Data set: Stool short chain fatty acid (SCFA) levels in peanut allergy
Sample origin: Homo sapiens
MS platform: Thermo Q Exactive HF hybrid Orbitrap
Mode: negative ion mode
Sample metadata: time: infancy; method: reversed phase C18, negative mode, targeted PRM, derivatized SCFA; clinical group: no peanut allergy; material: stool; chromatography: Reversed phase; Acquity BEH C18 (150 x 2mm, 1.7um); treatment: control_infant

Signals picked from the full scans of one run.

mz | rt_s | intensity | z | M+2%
487.239 | 435 | 5.3e3 | - | -
209.186 | 435 | 5.3e3 | - | -
172.830 | 435 | 1.1e4 | - | -
174.998 | 435 | 1.0e4 | - | -
340.116 | 435 | 8.6e3 | - | -
216.013 | 435 | 7.6e3 | - | -
293.126 | 436 | 6.1e3 | - | -
287.151 | 436 | 5.1e3 | - | -
180.813 | 436 | 5.4e3 | - | -
151.039 | 436 | 1.4e4 | - | -
214.145 | 437 | 2.3e4 | - | -
230.900 | 437 | 6.6e3 | - | -
159.886 | 437 | 5.2e3 | - | -
242.875 | 437 | 5.7e3 | - | -
228.071 | 437 | 5.5e3 | - | -
299.920 | 438 | 1.5e4 | - | -
256.847 | 438 | 6.3e3 | - | -
214.049 | 438 | 5.7e3 | - | -
182.065 | 438 | 2.4e4 | - | -
267.082 | 438 | 5.8e3 | - | -
234.052 | 438 | 1.2e4 | - | -
225.052 | 438 | 5.5e3 | - | -
223.000 | 438 | 5.2e3 | - | -
326.989 | 438 | 5.2e3 | - | -
190.993 | 439 | 7.1e3 | - | -
159.102 | 439 | 5.1e3 | - | -
286.913 | 439 | 8.4e3 | - | -
155.865 | 439 | 6.2e3 | - | -
358.996 | 439 | 6.0e3 | - | -
205.012 | 439 | 5.9e3 | - | -
323.041 | 439 | 5.1e3 | - | -
296.021 | 440 | 1.6e4 | - | -
307.876 | 440 | 5.8e3 | - | -
203.148 | 440 | 8.5e3 | - | -
298.018 | 440 | 6.3e3 | - | -
212.911 | 440 | 5.1e3 | - | -
300.074 | 440 | 1.4e4 | - | -
456.192 | 440 | 5.3e3 | - | -
357.142 | 440 | 5.2e3 | - | -
420.215 | 440 | 2.1e4 | 1 | -
